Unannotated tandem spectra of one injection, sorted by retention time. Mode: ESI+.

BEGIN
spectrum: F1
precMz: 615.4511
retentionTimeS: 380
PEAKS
227.2010 [100.0]
228.2042 [16.6]
615.4508 [14.7]
597.4214 [12.0]
89.0590 [4.8]
598.4245 [4.5]
133.0857 [4.5]
END

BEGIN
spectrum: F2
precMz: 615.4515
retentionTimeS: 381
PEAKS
227.2010 [100.0]
615.4516 [19.5]
597.4214 [18.0]
228.2040 [15.7]
598.4249 [6.2]
133.0857 [5.2]
89.0591 [4.0]
177.1121 [2.4]
END

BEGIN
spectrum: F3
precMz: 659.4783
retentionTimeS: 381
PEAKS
227.2009 [100.0]
659.4778 [17.9]
228.2041 [15.9]
641.4476 [10.4]
133.0855 [5.6]
89.0592 [4.9]
642.4516 [4.1]
177.1120 [2.3]
END

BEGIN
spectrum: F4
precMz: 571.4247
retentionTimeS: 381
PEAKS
227.2009 [100.0]
553.3955 [16.9]
228.2040 [15.8]
571.4249 [10.6]
554.3972 [5.4]
133.0856 [4.1]
89.0590 [3.4]
END

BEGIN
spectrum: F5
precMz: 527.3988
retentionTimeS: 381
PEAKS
227.2010 [100.0]
509.3689 [17.3]
228.2042 [15.7]
527.3994 [5.9]
510.3738 [5.0]
133.0863 [3.5]
89.0589 [2.6]
END

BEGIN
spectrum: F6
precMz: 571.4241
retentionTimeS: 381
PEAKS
227.2007 [100.0]
553.3951 [20.5]
228.2040 [15.9]
571.4241 [12.7]
554.3979 [6.1]
133.0854 [4.2]
89.0592 [3.0]
177.1121 [2.4]
END

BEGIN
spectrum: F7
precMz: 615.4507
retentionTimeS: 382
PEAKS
227.2007 [100.0]
615.4511 [14.9]
228.2040 [14.5]
597.4214 [12.8]
133.0858 [5.2]
598.4244 [4.5]
89.0592 [4.0]
END

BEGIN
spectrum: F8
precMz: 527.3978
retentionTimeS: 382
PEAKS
227.2007 [100.0]
509.3688 [17.7]
228.2039 [15.5]
527.3974 [5.4]
510.3716 [5.2]
133.0860 [3.1]
89.0591 [2.7]
END

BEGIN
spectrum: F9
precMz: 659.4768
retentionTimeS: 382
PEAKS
227.2006 [100.0]
659.4777 [20.0]
228.2041 [16.0]
641.4467 [12.0]
133.0856 [5.2]
89.0590 [5.1]
642.4501 [4.1]
END

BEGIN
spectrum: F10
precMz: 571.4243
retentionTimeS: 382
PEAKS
227.2007 [100.0]
553.3950 [22.5]
228.2039 [15.9]
571.4247 [13.7]
554.3982 [6.4]
133.0855 [4.3]
89.0588 [3.1]
177.1116 [2.3]
END

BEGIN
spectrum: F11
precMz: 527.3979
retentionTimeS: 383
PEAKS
227.2007 [100.0]
509.3680 [17.2]
228.2040 [14.6]
527.3975 [5.7]
510.3719 [5.4]
133.0859 [3.5]
89.0590 [2.7]
END

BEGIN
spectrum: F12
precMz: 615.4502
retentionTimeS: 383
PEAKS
227.2009 [100.0]
615.4512 [16.3]
228.2041 [15.3]
597.4205 [15.2]
133.0857 [5.3]
598.4243 [5.0]
89.0588 [4.5]
177.1127 [2.2]
END

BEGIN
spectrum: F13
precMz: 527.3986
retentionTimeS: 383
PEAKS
227.2008 [100.0]
509.3689 [16.1]
228.2042 [14.9]
527.3972 [5.1]
510.3717 [4.9]
133.0856 [3.3]
89.0587 [2.8]
END

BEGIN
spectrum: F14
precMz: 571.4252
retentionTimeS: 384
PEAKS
227.2009 [100.0]
553.3956 [17.2]
228.2042 [14.2]
571.4250 [10.8]
554.3980 [5.3]
133.0853 [3.6]
89.0592 [3.2]
END

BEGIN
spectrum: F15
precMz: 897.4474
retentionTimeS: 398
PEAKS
897.4484 [100.0]
895.4709 [35.4]
837.4302 [11.1]
893.5865 [8.1]
597.3412 [7.1]
894.5839 [7.0]
717.3802 [5.9]
657.3601 [5.8]
838.4346 [5.3]
777.4032 [5.2]
893.5082 [4.4]
595.3597 [3.8]
335.2783 [3.1]
477.2975 [2.9]
655.3775 [2.8]
894.4872 [2.7]
145.1034 [2.6]
537.3171 [2.6]
839.4530 [2.5]
185.1311 [2.5]
836.4452 [2.3]
778.4044 [2.2]
173.1346 [2.1]
756.4299 [2.1]
143.0876 [2.0]
895.0601 [1.9]
715.4039 [1.9]
157.1036 [1.9]
END

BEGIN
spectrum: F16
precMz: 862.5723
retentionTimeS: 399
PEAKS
227.1991 [100.0]
862.5740 [55.4]
228.2057 [15.9]
860.5826 [8.2]
229.2082 [6.2]
177.1091 [6.1]
131.0817 [5.0]
199.1706 [4.9]
133.0840 [4.9]
307.2409 [4.8]
766.5312 [4.7]
765.5281 [4.4]
639.3341 [4.2]
859.5334 [4.0]
161.1406 [4.0]
173.0856 [4.0]
253.2123 [4.0]
785.4585 [4.0]
801.4691 [4.0]
859.4313 [4.0]
120.0392 [3.8]
460.4113 [3.7]
860.0506 [3.7]
90.0621 [3.6]
255.1576 [3.6]
665.4044 [3.5]
681.3871 [3.5]
271.2213 [3.5]
END

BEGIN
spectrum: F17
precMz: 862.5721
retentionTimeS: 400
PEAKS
227.2002 [100.0]
862.5742 [82.1]
228.2023 [14.2]
205.1102 [12.8]
177.1128 [9.4]
860.5895 [9.0]
567.3163 [8.0]
859.5666 [8.0]
859.5340 [7.2]
288.1519 [6.5]
766.5433 [6.5]
199.1680 [6.1]
221.1417 [6.1]
845.5596 [5.9]
133.0842 [5.8]
171.1416 [5.5]
247.2023 [5.5]
439.2859 [5.5]
781.4899 [5.3]
195.2100 [5.1]
765.5338 [5.1]
198.1840 [4.8]
784.1597 [4.8]
860.0463 [4.8]
846.1059 [4.6]
209.1988 [4.5]
747.5186 [4.5]
860.1132 [4.5]
END

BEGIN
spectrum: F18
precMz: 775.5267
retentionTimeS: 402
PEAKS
227.2014 [100.0]
775.5235 [31.9]
228.2056 [16.1]
133.0846 [4.7]
205.1119 [4.1]
772.5336 [3.6]
89.0583 [3.3]
253.2193 [3.2]
271.2277 [3.2]
677.4728 [2.9]
585.3372 [2.2]
END

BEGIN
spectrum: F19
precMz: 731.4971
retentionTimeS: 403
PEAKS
227.2010 [100.0]
731.4977 [23.0]
228.2056 [15.9]
133.0860 [4.6]
205.1082 [3.1]
177.1126 [2.3]
689.4457 [2.3]
713.4647 [2.3]
355.2605 [2.2]
89.0579 [2.0]
END

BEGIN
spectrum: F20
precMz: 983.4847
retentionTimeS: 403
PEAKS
983.4881 [100.0]
981.5100 [41.0]
923.4667 [13.2]
743.3948 [13.0]
683.3884 [8.4]
803.4258 [8.1]
863.4357 [7.4]
981.6283 [7.1]
924.4689 [7.0]
623.3555 [6.0]
864.4552 [5.3]
979.5037 [5.0]
171.1143 [4.9]
744.4017 [4.1]
199.1480 [3.5]
925.4659 [3.5]
979.5729 [3.4]
224.1514 [3.2]
681.3930 [3.0]
980.0790 [3.0]
804.4376 [2.9]
624.3703 [2.9]
803.3715 [2.8]
682.3943 [2.7]
209.1367 [2.7]
741.4052 [2.7]
861.4412 [2.6]
133.0872 [2.5]
END

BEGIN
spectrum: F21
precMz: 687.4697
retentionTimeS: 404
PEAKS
227.2006 [100.0]
687.4714 [39.9]
228.2050 [13.0]
133.0839 [4.9]
253.2144 [3.5]
177.1123 [3.2]
89.0591 [3.0]
684.4814 [2.5]
669.4402 [2.5]
641.4613 [2.4]
271.2285 [2.3]
205.1057 [2.2]
END

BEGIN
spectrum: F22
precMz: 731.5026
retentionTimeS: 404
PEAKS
227.2010 [100.0]
731.4950 [26.3]
228.2032 [16.8]
89.0585 [2.9]
133.0853 [2.4]
END

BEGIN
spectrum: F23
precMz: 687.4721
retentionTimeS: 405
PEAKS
227.2008 [100.0]
687.4733 [40.0]
228.2041 [14.0]
89.0587 [2.6]
133.0842 [2.6]
177.1118 [2.4]
669.4423 [2.1]
END

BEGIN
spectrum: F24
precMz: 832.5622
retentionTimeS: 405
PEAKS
227.2008 [100.0]
832.5652 [48.2]
87.0442 [20.9]
228.2048 [13.0]
830.5381 [7.9]
829.5373 [6.5]
131.0741 [5.2]
717.4322 [5.0]
326.2766 [4.3]
830.4301 [4.1]
828.5283 [3.9]
135.1194 [3.8]
829.0605 [3.8]
85.1009 [3.5]
86.0969 [3.5]
95.0835 [3.2]
237.1624 [3.2]
307.2666 [3.2]
715.4025 [3.2]
536.3138 [2.9]
133.1017 [2.9]
195.1153 [2.9]
252.1268 [2.9]
711.5112 [2.9]
215.1158 [2.8]
218.2039 [2.8]
780.8536 [2.8]
229.2085 [2.7]
END

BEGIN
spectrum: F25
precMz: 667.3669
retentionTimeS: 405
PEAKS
227.2004 [100.0]
667.3676 [72.4]
325.2751 [22.9]
665.3937 [21.8]
228.2022 [14.2]
607.3501 [10.7]
487.2986 [9.5]
547.3268 [8.1]
664.4285 [7.7]
608.3451 [7.6]
427.2815 [7.2]
664.3870 [6.2]
133.0887 [5.2]
326.2734 [4.9]
177.1117 [4.3]
545.3411 [3.9]
285.2577 [3.6]
205.1028 [3.4]
283.2615 [3.4]
641.4572 [3.4]
605.3732 [3.4]
606.3734 [3.3]
307.2640 [3.1]
651.4714 [3.1]
89.0583 [2.8]
255.2362 [2.8]
657.4225 [2.6]
159.1187 [2.3]
END

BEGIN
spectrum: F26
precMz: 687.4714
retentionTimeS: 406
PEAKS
227.2011 [100.0]
687.4716 [39.9]
228.2047 [11.5]
205.1068 [3.6]
133.0868 [2.0]
END

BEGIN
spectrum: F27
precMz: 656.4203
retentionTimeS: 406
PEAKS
227.2009 [100.0]
656.4225 [50.9]
228.2041 [21.3]
653.3980 [15.1]
654.4271 [11.0]
255.2332 [10.6]
133.0885 [10.4]
171.1378 [6.9]
597.3647 [5.6]
653.8978 [5.3]
291.2311 [5.1]
475.3370 [4.8]
119.0856 [4.5]
229.2025 [4.4]
199.1165 [4.3]
641.4815 [4.1]
121.0634 [4.0]
177.1143 [3.8]
199.0952 [3.7]
308.2686 [3.6]
417.2980 [3.6]
654.9100 [3.5]
357.2733 [3.5]
124.0811 [3.4]
123.1208 [3.3]
201.1649 [3.2]
633.7473 [3.2]
495.2447 [3.1]
END

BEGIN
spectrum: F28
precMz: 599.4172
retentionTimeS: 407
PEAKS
227.2005 [100.0]
599.4213 [20.9]
228.2032 [12.2]
255.2322 [5.1]
133.0858 [3.7]
177.1093 [3.1]
553.3945 [2.2]
89.0584 [2.1]
END

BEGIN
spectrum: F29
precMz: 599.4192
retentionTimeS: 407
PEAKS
227.2005 [100.0]
599.4199 [31.4]
228.2050 [14.2]
255.2311 [4.7]
553.3944 [3.6]
133.0868 [3.2]
89.0592 [3.1]
581.3928 [2.7]
END

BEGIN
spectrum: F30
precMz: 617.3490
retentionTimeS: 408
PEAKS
617.3516 [100.0]
227.2000 [20.4]
255.2331 [12.2]
89.0576 [8.5]
540.0029 [7.8]
614.4484 [7.8]
393.9712 [7.7]
558.0183 [7.1]
614.4238 [6.9]
287.9500 [6.6]
331.9486 [5.9]
267.9427 [5.5]
545.3239 [4.9]
228.2069 [4.8]
245.9388 [4.6]
274.9285 [4.6]
475.9914 [4.2]
311.9442 [3.9]
351.9572 [3.8]
615.3831 [3.7]
353.9500 [3.6]
257.2336 [3.6]
246.9225 [3.5]
614.4949 [3.5]
177.1114 [3.3]
243.1495 [3.1]
243.9426 [3.1]
609.8907 [3.1]
END

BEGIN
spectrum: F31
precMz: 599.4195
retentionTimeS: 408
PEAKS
227.2005 [100.0]
599.4194 [31.0]
228.2040 [16.0]
553.3950 [3.6]
133.0849 [2.8]
255.2317 [2.7]
END

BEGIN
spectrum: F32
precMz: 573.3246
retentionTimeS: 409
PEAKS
573.3257 [100.0]
255.2319 [30.2]
259.2422 [10.3]
501.3076 [9.0]
89.0577 [6.9]
133.0855 [6.3]
256.2312 [6.2]
227.2029 [6.1]
499.3340 [4.4]
105.0694 [4.0]
319.2607 [4.0]
319.1372 [3.9]
163.1464 [3.7]
571.3908 [3.7]
571.4234 [3.5]
439.3085 [3.4]
571.3373 [2.9]
566.3475 [2.6]
242.2820 [2.4]
131.0712 [2.2]
257.2362 [2.2]
227.1720 [2.2]
121.0982 [2.1]
228.2086 [2.1]
378.2293 [2.1]
570.3566 [2.1]
95.0838 [2.0]
174.0876 [2.0]
END

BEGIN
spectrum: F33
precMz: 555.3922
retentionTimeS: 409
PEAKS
227.2008 [100.0]
228.2035 [16.8]
555.3915 [15.3]
255.2309 [7.8]
553.2981 [3.8]
509.3687 [3.7]
256.2359 [2.1]
END

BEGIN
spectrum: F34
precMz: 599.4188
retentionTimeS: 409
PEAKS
227.2006 [100.0]
599.4177 [21.3]
228.2037 [13.6]
255.2360 [2.7]
553.3876 [2.6]
133.0869 [2.2]
END

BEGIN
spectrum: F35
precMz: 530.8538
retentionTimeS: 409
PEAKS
255.2319 [100.0]
529.2997 [65.8]
256.2353 [17.0]
133.0849 [7.7]
458.2820 [7.4]
89.0585 [7.0]
457.2767 [5.7]
177.1128 [5.3]
522.3459 [5.2]
529.2427 [5.2]
530.8561 [3.7]
415.2753 [3.6]
211.2056 [3.4]
519.8555 [3.4]
227.1969 [3.3]
254.1427 [3.2]
188.1046 [3.0]
210.1165 [3.0]
528.3809 [2.6]
520.8726 [2.5]
303.1081 [2.4]
528.8820 [2.2]
520.3616 [2.0]
END

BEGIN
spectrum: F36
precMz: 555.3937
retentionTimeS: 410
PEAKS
227.2008 [100.0]
555.3937 [21.1]
228.2036 [16.3]
255.2311 [6.4]
509.3688 [3.6]
553.3025 [3.5]
133.0859 [2.5]
END

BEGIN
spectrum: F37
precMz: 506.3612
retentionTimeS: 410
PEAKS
255.2317 [100.0]
227.2009 [47.0]
256.2347 [15.5]
133.0856 [10.5]
89.0592 [6.7]
500.3336 [5.2]
177.1112 [4.5]
95.0835 [2.4]
87.0450 [2.3]
497.8580 [2.1]
END

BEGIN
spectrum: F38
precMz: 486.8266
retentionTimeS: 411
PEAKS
255.2317 [100.0]
485.2719 [26.5]
256.2341 [17.0]
89.0585 [7.8]
133.0847 [6.7]
413.2524 [4.9]
177.1115 [3.8]
478.8167 [3.1]
373.2155 [2.9]
211.2061 [2.8]
95.0837 [2.8]
210.1147 [2.0]
END

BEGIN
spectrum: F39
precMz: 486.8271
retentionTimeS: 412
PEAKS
255.2318 [100.0]
485.2711 [27.9]
256.2348 [16.9]
211.2043 [9.8]
89.0586 [8.5]
133.0856 [7.3]
177.1116 [4.3]
210.1161 [3.4]
413.2561 [3.2]
486.8302 [3.1]
188.1052 [3.1]
373.2216 [2.7]
166.0938 [2.7]
85.0994 [2.2]
END

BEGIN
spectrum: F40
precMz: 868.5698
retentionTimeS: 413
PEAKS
868.5696 [100.0]
255.2319 [10.1]
256.2357 [8.2]
864.6128 [6.6]
257.2393 [3.1]
865.6154 [3.1]
639.3557 [2.1]
89.0589 [1.7]
END

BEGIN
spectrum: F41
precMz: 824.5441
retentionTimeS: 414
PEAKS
824.5439 [100.0]
255.2328 [6.0]
256.2356 [5.9]
820.5885 [5.8]
821.5976 [2.2]
595.3327 [2.1]
257.2384 [1.7]
END

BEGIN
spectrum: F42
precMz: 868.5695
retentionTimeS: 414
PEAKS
868.5707 [100.0]
255.2317 [8.3]
256.2358 [7.5]
864.6151 [5.9]
865.6209 [3.0]
257.2383 [2.7]
639.3547 [2.5]
89.0578 [1.9]
END

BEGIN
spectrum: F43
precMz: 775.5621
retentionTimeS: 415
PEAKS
255.2322 [100.0]
775.5620 [22.7]
256.2357 [17.1]
133.0853 [6.1]
757.5333 [6.1]
89.0593 [5.3]
177.1118 [2.7]
758.5375 [2.3]
END

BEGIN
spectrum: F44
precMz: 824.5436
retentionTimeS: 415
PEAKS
824.5440 [100.0]
256.2355 [5.9]
820.5904 [5.7]
255.2322 [5.3]
821.5956 [3.6]
257.2383 [3.3]
595.3328 [1.9]
END

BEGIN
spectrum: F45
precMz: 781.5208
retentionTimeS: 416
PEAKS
779.5138 [100.0]
781.5208 [10.3]
END

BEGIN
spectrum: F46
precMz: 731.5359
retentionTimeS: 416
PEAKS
255.2324 [100.0]
731.5358 [34.7]
256.2358 [18.3]
713.5055 [12.7]
133.0858 [6.4]
89.0589 [5.3]
714.5074 [4.5]
177.1123 [2.6]
END

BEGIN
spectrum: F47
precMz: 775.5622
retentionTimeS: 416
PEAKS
255.2324 [100.0]
775.5630 [24.7]
256.2357 [17.9]
133.0857 [7.0]
757.5328 [6.2]
89.0591 [5.0]
177.1127 [3.0]
758.5367 [2.4]
END

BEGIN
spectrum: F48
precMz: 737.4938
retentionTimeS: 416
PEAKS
735.4879 [100.0]
737.4940 [10.4]
END

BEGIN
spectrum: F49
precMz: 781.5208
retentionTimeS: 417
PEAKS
779.5145 [100.0]
781.5203 [10.6]
END

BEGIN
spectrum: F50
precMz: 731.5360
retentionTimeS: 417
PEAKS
255.2322 [100.0]
731.5359 [24.1]
256.2357 [18.6]
713.5054 [8.2]
133.0856 [6.1]
89.0589 [5.2]
714.5079 [3.2]
177.1118 [2.4]
END

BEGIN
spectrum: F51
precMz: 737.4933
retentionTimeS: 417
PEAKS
735.4883 [100.0]
737.4950 [10.0]
END

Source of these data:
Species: Homo sapiens
Instrument: maXis
Study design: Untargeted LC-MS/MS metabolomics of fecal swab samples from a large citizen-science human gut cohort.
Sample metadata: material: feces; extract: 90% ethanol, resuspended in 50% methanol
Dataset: AmericanGut3K dataset
